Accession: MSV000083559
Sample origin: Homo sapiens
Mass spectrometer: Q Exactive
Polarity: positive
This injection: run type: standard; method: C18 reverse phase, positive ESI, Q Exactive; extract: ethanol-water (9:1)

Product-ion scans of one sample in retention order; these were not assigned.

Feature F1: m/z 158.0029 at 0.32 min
other peaks (0-25%): m/z 55.9350, 78.9974, 97.0649, 102.9704, 111.9684, 128.9509, 129.9787, 135.9456, 146.9617
main peaks (25-100%): m/z 79.0215, 84.9599, 97.0078, 106.9921, 125.0027

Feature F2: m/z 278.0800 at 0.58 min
other peaks (0-25%): m/z 57.0704, 80.9481, 90.9762, 213.9229, 231.9338, 232.0749, 235.1697, 237.9080, 246.0377, 253.8795, 260.0677
main peaks (25-100%): m/z 149.0234, 238.0870, 278.0788

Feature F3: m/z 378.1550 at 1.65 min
other peaks (0-25%): m/z 188.1075, 189.1136, 229.1056, 260.0923, 288.1229, 302.1385, 378.1548
main peaks (25-100%): m/z 228.1023

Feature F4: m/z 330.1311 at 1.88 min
other peaks (0-25%): m/z 198.0914, 212.1071, 241.1055, 284.0917, 287.1469, 312.1222, 330.1336
main peaks (25-100%): m/z 240.1020, 286.1435

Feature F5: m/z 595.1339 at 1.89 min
other peaks (0-25%): m/z 237.1112, 238.1135, 290.1005, 301.0727, 314.9953, 316.9927, 318.0500, 318.1314, 323.0553, 353.0590, 371.0756, 485.3054, 486.3061
main peaks (25-100%): m/z 317.0466

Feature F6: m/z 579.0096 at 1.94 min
other peaks (0-25%): m/z 156.0116, 272.0006, 290.0110, 302.0756, 309.9895, 326.9894, 346.0019, 363.0087, 421.3929, 485.3033, 579.0022
main peaks (25-100%): m/z 301.0725, 308.9874, 345.0009

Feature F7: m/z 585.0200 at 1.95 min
other peaks (0-25%): m/z 92.0497, 108.0445, 116.0279, 315.9967
main peaks (25-100%): m/z 156.0116, 271.0318, 314.9955

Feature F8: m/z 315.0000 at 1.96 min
other peaks (0-25%): m/z 92.0494, 105.0337, 108.0445, 116.0279, 150.0632, 314.9957
main peaks (25-100%): m/z 149.0600, 156.0116, 271.0318

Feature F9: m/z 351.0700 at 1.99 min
other peaks (0-25%): m/z 87.0441, 90.9769, 173.0950, 206.0887, 228.1255, 334.1661
main peaks (25-100%): m/z 205.0849, 351.0697

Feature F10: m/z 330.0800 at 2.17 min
other peaks (0-25%): m/z 68.0499, 92.0495, 108.0445, 130.0168, 157.0152, 286.0231
main peaks (25-100%): m/z 156.0116, 285.0206

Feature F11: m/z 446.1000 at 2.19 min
other peaks (0-25%): m/z 91.0577, 135.1043, 152.1077, 253.1331, 254.1404, 257.0897, 269.1290, 286.1317, 286.1596, 287.1329, 359.0295, 416.1167
main peaks (25-100%): m/z 415.1144, 446.1026

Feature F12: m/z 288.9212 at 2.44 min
other peaks (0-25%): m/z 57.0341, 84.9599, 115.0754, 166.0971, 203.1847, 228.1021, 244.0963, 272.0930
main peaks (25-100%): m/z 90.9768, 220.9353

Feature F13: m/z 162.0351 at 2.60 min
other peaks (0-25%): m/z 80.9453, 84.9600, 102.9705, 116.9663, 117.0697, 137.9870, 138.0344, 138.9863, 140.0298
main peaks (25-100%): m/z 105.0337, 139.9823

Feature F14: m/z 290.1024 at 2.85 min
other peaks (0-25%): m/z 50.0761, 52.0394, 108.0983, 124.0867, 166.0973, 200.1067, 220.9353, 228.1027, 230.9375, 244.0970, 273.0963
main peaks (25-100%): m/z 90.9768, 272.0919, 290.1021

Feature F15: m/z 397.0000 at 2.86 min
other peaks (0-25%): m/z 59.0499, 130.0173, 169.0633, 180.0328, 186.0650, 205.0357, 206.0480, 221.0313, 265.2859, 268.9957, 397.0048
main peaks (25-100%): m/z 204.0327, 220.0275, 267.9941

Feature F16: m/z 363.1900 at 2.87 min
other peaks (0-25%): m/z 57.0704, 90.9768, 149.0236, 158.9646, 228.1017, 273.0957, 291.1054, 318.1335
main peaks (25-100%): m/z 272.0916, 290.1020

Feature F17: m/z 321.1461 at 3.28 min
other peaks (0-25%): m/z 52.0583, 57.0703, 66.0618, 80.9479, 90.9769, 141.8516
main peaks (25-100%): m/z 321.1452

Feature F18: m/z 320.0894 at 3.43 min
other peaks (0-25%): m/z 80.9482, 89.0235, 89.0645, 90.9766, 143.9087
main peaks (25-100%): m/z 320.0893

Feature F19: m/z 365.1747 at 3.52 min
other peaks (0-25%): m/z 58.0656, 80.9483, 90.9769, 120.0808, 204.1624, 228.9947
main peaks (25-100%): m/z 365.1753

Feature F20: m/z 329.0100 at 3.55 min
other peaks (0-25%): m/z 89.0598, 90.9768, 174.9922, 176.9894, 207.1241, 220.9341, 284.0916, 302.1017
main peaks (25-100%): m/z 98.9842

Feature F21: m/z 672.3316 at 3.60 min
other peaks (0-25%): m/z 269.0996, 287.1100, 315.1411
main peaks (25-100%): m/z 268.0964, 286.1068, 314.1379

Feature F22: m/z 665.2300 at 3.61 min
other peaks (0-25%): m/z 334.1051, 337.1237, 353.0941
main peaks (25-100%): m/z 336.1204, 352.0962

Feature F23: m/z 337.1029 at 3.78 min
other peaks (0-25%): m/z 53.8993, 80.9480, 82.9450, 90.9767, 151.1484, 216.1869, 260.2596, 295.8012, 296.1497, 308.0906
main peaks (25-100%): m/z 337.1006

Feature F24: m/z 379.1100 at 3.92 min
other peaks (0-25%): m/z 59.0497, 69.9101, 90.9769, 181.8368, 198.9941, 296.1523, 312.1288, 337.1270
main peaks (25-100%): m/z 142.9382, 311.1255

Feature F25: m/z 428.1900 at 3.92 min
other peaks (0-25%): m/z 56.9653, 89.0597, 136.9218, 140.0681, 154.9323, 301.7348, 311.1252, 323.1189, 342.1343, 359.1431, 364.1476
main peaks (25-100%): m/z 172.9427, 190.9532, 341.1310

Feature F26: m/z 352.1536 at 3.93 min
other peaks (0-25%): m/z 80.9480, 83.0860, 87.0441, 89.0599, 90.9767, 138.0673, 158.9642, 216.9223, 230.1393, 312.1275
main peaks (25-100%): m/z 142.9386, 311.1257

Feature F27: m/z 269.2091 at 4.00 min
other peaks (0-25%): m/z 57.0703, 62.9655, 75.0276, 80.9481, 81.0700, 90.9766, 95.0114, 209.1159, 251.2004
main peaks (25-100%): m/z 269.2094

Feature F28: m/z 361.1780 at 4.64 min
other peaks (0-25%): m/z 80.9479, 84.9078, 136.0051, 149.0232, 158.9643, 161.1329, 164.0789
main peaks (25-100%): m/z 90.9767, 105.0335, 163.0753, 361.1777

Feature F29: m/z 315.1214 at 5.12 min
other peaks (0-25%): m/z 80.9479, 105.0336, 150.0634, 268.0968, 269.1006, 286.1065
main peaks (25-100%): m/z 149.0599

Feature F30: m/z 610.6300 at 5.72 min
other peaks (0-25%): m/z 60.9147, 87.1100, 239.0943, 281.2951, 283.2833, 299.3051, 311.3148, 327.3379, 355.0695, 566.5621
main peaks (25-100%): m/z 282.2776, 309.3261, 310.3095, 565.5654

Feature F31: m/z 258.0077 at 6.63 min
other peaks (0-25%): m/z 80.9482, 90.9769, 105.0037, 147.0139, 148.0090
main peaks (25-100%): m/z 87.9771, 104.0083, 190.0200

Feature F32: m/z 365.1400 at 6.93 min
other peaks (0-25%): m/z 50.8971, 64.9778, 73.0290, 91.9800, 92.9804, 98.1018, 158.9643, 159.9676, 231.7545, 250.3148
main peaks (25-100%): m/z 90.9767, 365.1366

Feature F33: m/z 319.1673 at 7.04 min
other peaks (0-25%): m/z 57.9264, 64.9777, 80.9480, 82.9451, 90.9766, 101.1289, 104.0082, 112.1043, 158.8399, 184.8888, 252.8755
main peaks (25-100%): m/z 319.1663

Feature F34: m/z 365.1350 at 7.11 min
other peaks (0-25%): m/z 64.0782, 64.9779, 70.8769, 91.9800, 99.9666, 103.9094, 159.9679, 160.9685, 226.9502, 235.2670, 290.9552
main peaks (25-100%): m/z 90.9767, 158.9642, 365.1357

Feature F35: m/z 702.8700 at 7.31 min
other peaks (0-25%): m/z 57.0340, 59.0497, 73.0288, 162.9981, 170.0292, 227.9561, 240.1364, 241.8979, 362.9269, 430.9152, 552.1368
main peaks (25-100%): m/z 90.9768, 158.9644, 226.9519

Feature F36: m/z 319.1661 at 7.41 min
other peaks (0-25%): m/z 64.9778, 80.9481, 82.9451, 87.9776, 90.9768, 104.0084, 182.8949, 184.8891, 213.1141, 252.8753
main peaks (25-100%): m/z 319.1664

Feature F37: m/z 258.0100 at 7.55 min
other peaks (0-25%): m/z 80.9480, 90.9768, 105.0036, 147.0142, 148.0092, 155.9644, 190.0200
main peaks (25-100%): m/z 87.9771, 104.0083

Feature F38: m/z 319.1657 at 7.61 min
other peaks (0-25%): m/z 51.9083, 64.9778, 80.9480, 82.9451, 87.9767, 90.9767, 145.9259, 147.0142, 184.8888, 238.8440, 252.8766
main peaks (25-100%): m/z 319.1661

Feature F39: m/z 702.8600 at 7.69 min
other peaks (0-25%): m/z 227.9551, 294.9383, 362.9267, 430.9135
main peaks (25-100%): m/z 90.9767, 158.9642, 226.9517
